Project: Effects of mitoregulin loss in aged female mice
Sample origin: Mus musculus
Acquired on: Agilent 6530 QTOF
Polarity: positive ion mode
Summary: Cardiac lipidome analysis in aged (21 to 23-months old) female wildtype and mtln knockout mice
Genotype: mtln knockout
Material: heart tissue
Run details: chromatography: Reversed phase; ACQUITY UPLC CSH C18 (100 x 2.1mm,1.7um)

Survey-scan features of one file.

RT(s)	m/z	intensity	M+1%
419	623.504	2.1e3	-
420	840.576	2.0e4	52
421	930.606	7.4e3	53
421	659.493	4.1e3	86
421	1587.090	2.6e3	-
422	906.486	8.6e3	62
422	1642.168	5.3e3	61
422	1695.130	2.0e3	78
422	722.512	2.1e4	50
422	1576.112	8.7e3	-
422	740.543	4.0e3	46
422	1595.113	4.0e3	-
422	818.582	3.5e3	76
422	1677.092	2.8e3	117
422	1604.136	2.6e3	-
423	810.946	1.5e4	-
423	1577.075	3.6e3	-
423	1620.142	3.6e3	-
423	736.577	2.8e3	47
423	1512.055	2.6e3	-
424	1513.053	7.4e3	-
424	754.572	3.6e3	59
424	596.488	2.8e3	43
424	1495.127	2.0e3	-
424	1522.087	2.3e4	93
424	1558.101	1.2e4	-
424	1622.129	6.4e3	82
424	1621.120	2.8e3	-
424	1627.103	2.5e3	-
425	880.591	2.3e4	50
425	774.544	9.0e3	-
425	877.644	5.3e3	57
425	891.662	5.0e3	57
425	700.570	4.0e3	-
425	1490.111	2.5e3	85
426	794.573	2.9e4	-
426	792.953	1.8e4	-
426	1584.108	1.2e4	31
426	863.565	6.2e3	58
426	1654.106	2.9e3	51
426	1624.150	1.0e4	88
426	751.557	9.9e3	36
427	1507.095	3.1e4	91
427	1562.087	2.0e3	-
428	760.923	3.0e4	-
429	769.570	1.1e4	-
429	1538.113	3.1e3	-
429	770.064	2.1e3	-
429	845.671	2.1e3	-
429	473.319	2.0e3	-
429	1594.164	8.9e3	-
429	619.442	2.0e3	91
429	1179.797	1.9e3	81
430	771.534	3.2e3	-
431	687.561	2.9e4	46
431	673.545	2.7e4	44
431	1610.146	1.8e4	98
431	624.419	5.4e3	39
431	708.514	4.0e3	48
431	607.393	3.7e3	46
431	694.498	3.7e3	51
431	701.575	2.4e3	46
431	659.518	1.9e3	-
431	724.530	1.1e4	48
431	1498.086	9.6e3	92
431	1628.164	5.4e3	77
431	731.596	2.7e3	-
431	774.554	2.6e3	-
432	838.570	1.3e4	50
432	842.575	1.0e4	53
432	1530.070	8.6e3	-
432	690.534	6.8e3	-
432	1546.135	6.0e3	-
432	1636.162	5.4e3	103
432	1640.162	5.0e3	97
432	1595.157	4.4e3	-
432	383.367	2.9e3	-
433	1601.168	2.7e4	63
433	1561.108	5.0e3	67
433	1480.048	2.8e3	87
434	1524.102	2.0e4	93
434	1612.155	1.2e4	87
434	1608.159	1.1e4	84
434	1547.105	4.1e3	-
434	1620.164	3.1e3	-
434	885.697	2.7e3	57
434	796.079	2.4e3	-
434	1204.797	2.0e3	85
435	1553.138	5.1e3	-
435	1506.081	4.2e3	-
435	805.569	3.5e3	-
435	610.404	2.8e3	81
436	1584.160	2.0e4	85
436	567.913	1.7e4	63
436	659.495	1.1e4	89
436	1317.977	2.7e3	76
437	995.606	2.0e4	64
437	450.431	1.4e4	34
437	1134.814	6.8e3	70
437	828.553	4.7e3	54
437	439.999	3.5e3	65
437	509.504	3.2e3	-
437	853.644	2.6e3	-
438	1545.187	1.6e4	82
438	1560.136	9.2e3	-
438	789.547	7.6e3	-
438	1626.162	6.3e3	83
438	840.586	6.2e3	50
438	1511.170	5.1e3	106
438	856.582	4.3e3	60
438	376.298	2.4e3	-
439	775.585	2.0e4	60
439	788.555	1.9e4	-
439	1537.186	1.5e4	-
439	906.608	1.2e4	52
439	889.582	2.9e3	57
439	1561.183	1.8e4	84
439	1519.155	1.3e4	90
439	1507.197	8.6e3	-
439	603.535	4.8e3	45
439	1564.157	4.7e3	-
439	1482.064	3.6e3	79
439	1522.139	2.7e3	-
439	738.513	2.3e3	43
439	338.341	2.0e3	-
440	743.606	2.5e4	51
440	692.560	1.5e4	40
440	1469.118	2.9e3	80
440	1528.124	2.6e3	77
441	1531.103	4.2e3	-
441	837.074	2.1e3	57
441	430.379	1.9e3	-
441	1464.043	2.2e4	87
441	730.554	1.9e3	-
442	1518.054	6.6e3	-
442	1513.062	2.8e3	-
443	849.646	1.2e4	57
443	1021.620	1.1e4	72
443	750.872	9.1e3	-
443	1494.081	4.4e3	99
444	605.316	2.5e4	33
444	860.616	2.1e4	-
444	619.441	3.5e3	94
444	802.580	3.3e3	-
444	1526.063	3.0e4	93
445	1490.056	1.4e4	97
445	1544.100	1.3e4	93
445	865.649	1.3e4	55
445	1034.761	6.9e3	65
445	433.332	3.3e3	56
445	928.655	2.2e3	116
446	517.887	6.9e3	63
446	1520.089	5.3e3	82
446	800.556	3.3e3	-
446	801.546	1.9e3	-
446	433.327	2.7e3	67
446	1587.138	2.5e3	-
447	718.573	2.5e4	43
447	396.419	1.2e4	32
447	1570.110	1.2e4	102
447	702.494	7.4e3	99
447	703.568	6.7e3	-
447	1580.112	6.6e3	-
447	844.611	3.8e3	54
447	483.524	3.5e3	41
447	1593.134	3.0e3	-
447	497.541	2.5e3	45
447	1403.971	2.4e3	83
447	1019.705	1.9e3	64
448	1517.086	1.5e4	57
448	861.631	1.4e4	51
448	1209.783	6.1e3	77
448	1596.133	3.0e3	92
449	875.662	8.9e3	61
449	647.458	4.2e3	54
449	1564.112	3.9e3	85
449	415.212	2.1e3	-
449	1192.801	3.8e3	75
449	656.525	3.6e3	50
449	606.510	2.8e3	51
449	283.175	2.7e3	33
450	781.568	8.9e3	-
450	771.588	8.6e3	-
450	288.289	6.3e3	-
450	1547.116	5.0e3	-
450	522.597	4.8e3	43
450	1162.770	3.2e3	73
450	391.284	2.6e3	29
450	344.227	2.4e3	-
451	118.086	1.0e4	9
451	239.149	8.4e3	16
451	765.539	8.1e3	-
451	224.127	5.9e3	-
451	134.117	5.7e3	12
451	801.082	5.6e3	120
451	300.201	4.3e3	18
451	151.096	3.2e3	-
451	186.057	3.2e3	-
451	316.320	2.8e3	-
451	222.112	2.8e3	-
451	256.175	2.5e3	-
451	1563.104	2.4e3	-
451	194.117	2.4e3	-
451	130.158	2.8e4	10
451	195.122	8.7e3	13
451	828.556	4.5e3	58
451	534.392	4.2e3	92
451	1264.894	3.6e3	96
451	826.576	3.6e3	-
451	1199.782	2.4e3	-
451	1279.911	2.3e3	-
451	672.546	2.2e3	-
451	886.632	2.0e3	-
451	763.550	1.9e3	-
452	658.529	2.5e3	-
453	1576.152	1.1e4	101
453	711.566	9.8e3	42
453	872.557	6.6e3	56
453	1624.139	3.3e3	-
453	1616.155	2.9e3	-
454	1628.192	2.0e4	97
454	1600.128	1.6e4	100
454	1606.170	1.3e4	95
454	1690.171	8.4e3	126
454	1640.167	8.4e3	85
454	845.594	7.9e3	100
454	1618.171	6.2e3	87
454	800.568	5.9e3	-
454	840.605	5.3e3	-
454	1638.169	5.1e3	-
454	954.604	4.5e3	58
454	935.720	3.8e3	-
454	1681.190	3.9e3	-
454	1262.387	3.8e3	156
454	1679.184	3.5e3	245
455	1644.193	1.3e4	95
456	837.267	2.6e4	-
456	1644.184	1.2e4	104
456	841.617	4.0e3	-
456	149.143	6.8e3	-
456	149.031	6.8e3	-
456	149.257	5.7e3	-
456	148.917	5.1e3	-
457	838.063	1.7e4	-
458	1558.119	3.1e4	100
458	1565.197	2.7e4	103
458	840.620	4.6e3	-
459	1694.204	8.3e3	114
460	1626.152	1.1e4	97
461	754.545	1.6e4	47
461	746.588	5.5e3	-
461	1465.168	5.1e3	88
461	1458.089	4.3e3	82
461	1629.673	3.2e3	75
461	632.526	2.9e3	-
461	736.913	9.0e3	-
461	979.610	5.4e3	67
461	1604.178	2.7e3	83
461	1212.878	2.6e3	-
461	1631.175	2.2e3	-
462	1484.104	1.3e4	91
462	1607.148	2.3e3	-
462	1500.092	2.2e3	83
462	873.562	2.1e3	-
463	756.552	1.8e4	-
463	769.582	8.4e3	-
463	767.565	4.3e3	-
463	1643.177	2.6e3	-
463	1601.155	2.1e3	-
463	195.122	4.2e3	-
463	964.651	3.3e3	65
463	1612.153	3.2e3	60
463	288.289	2.4e3	-
463	882.602	2.2e3	-
464	1510.119	1.7e4	86
464	130.159	1.0e4	-
464	1491.174	6.0e3	87
464	1616.157	5.6e3	106
464	718.575	4.8e3	48
464	809.086	3.4e3	-
464	1508.112	2.8e3	80
464	1529.143	2.1e3	127
464	1605.666	2.0e3	-
464	134.117	1.9e3	-
465	1567.172	4.6e3	-
465	1516.126	3.8e3	-
465	800.589	3.3e3	-
465	647.459	2.4e3	-
466	822.602	2.6e4	50
466	1536.131	1.1e4	89
466	1542.142	1.1e4	106
466	1534.123	5.1e3	88
466	1005.624	4.3e3	70
466	709.502	3.2e3	91
466	1532.143	3.2e3	77
466	1583.162	2.5e3	-
466	1188.372	2.2e3	137
466	1162.858	1.9e3	-
466	1517.188	1.3e4	94
466	118.122	1.3e4	-
466	772.079	7.3e3	-
466	1460.102	7.2e3	95
466	706.574	4.6e3	45
466	847.686	4.2e3	-
466	1151.365	3.5e3	127
466	534.726	2.0e3	-
466	975.716	2.0e3	-
467	753.571	1.7e4	37
467	780.588	1.1e4	47
467	765.573	7.8e3	-
467	730.544	5.9e3	-
467	801.087	3.7e3	102
468	1575.145	6.4e3	57
468	1644.192	2.8e4	108
468	1546.173	2.1e4	82
468	1574.168	1.4e4	-
468	682.541	9.8e3	48
468	1526.122	8.3e3	89
469	1626.149	2.1e4	97
470	813.260	4.4e3	-
470	816.580	3.0e3	-
471	119.015	4.8e3	-
471	119.428	3.1e3	-
471	121.093	3.0e3	-
471	120.885	2.7e3	-
471	651.536	2.6e3	49
471	121.199	2.6e3	-
471	121.300	2.1e3	-
472	117.257	7.4e3	-
472	117.360	6.9e3	-
472	119.119	5.7e3	-
472	119.221	5.3e3	-
472	119.325	4.4e3	-
472	117.567	3.7e3	-
472	209.253	3.6e3	-
472	117.052	3.4e3	-
472	208.995	3.1e3	-
472	120.991	3.1e3	-
472	118.912	2.7e3	-
472	209.512	2.5e3	-
472	119.532	2.2e3	-
472	209.126	2.2e3	-
473	794.913	2.3e4	-
473	117.152	7.0e3	-
473	117.464	5.3e3	-
473	849.466	2.3e3	68
473	1518.091	3.5e3	105
473	1148.829	1.9e3	73
474	726.545	2.2e4	47
474	797.579	5.2e3	-
475	538.521	1.2e4	41
475	1672.221	1.1e4	87
475	879.661	8.0e3	60
475	1658.208	3.2e3	92
475	520.510	3.1e3	44
475	1641.164	2.9e3	-
475	911.723	1.9e3	74
476	779.608	9.7e3	-
476	1607.115	8.7e3	-
476	1070.643	8.3e3	84
476	1610.123	8.1e3	99
476	893.676	7.7e3	60
476	1084.660	4.2e3	78
476	851.625	3.8e3	-
476	1569.127	3.6e3	-
476	832.585	2.2e4	49
476	863.638	7.7e3	-
476	605.552	5.0e3	42
476	816.567	4.8e3	-
476	1542.093	4.6e3	101
476	1651.167	2.1e3	-
477	1624.207	2.3e4	40
477	692.524	1.3e4	45
477	783.596	7.5e3	-
477	858.599	6.9e3	57
477	1206.803	5.9e3	83
477	756.583	3.7e3	-
477	702.550	2.1e3	-
477	1005.587	2.1e3	63
478	733.622	2.6e4	-
478	1605.187	2.3e4	61
478	1612.160	4.9e3	-
478	1520.163	3.5e3	-
478	1654.200	3.2e3	-
478	746.599	2.7e3	-
478	1547.182	1.3e4	57
478	1601.147	9.2e3	-
479	1600.169	1.2e4	-
479	1536.139	4.9e3	86
479	582.509	3.3e3	44
479	802.591	2.3e3	63
479	1036.662	2.2e3	75
479	841.602	2.1e3	-
479	874.705	2.0e3	-
480	887.721	5.0e3	65
480	728.582	4.7e3	39
480	1583.171	3.3e3	-
480	1510.089	2.9e3	86
480	810.092	2.5e3	-
481	1594.173	1.1e4	101
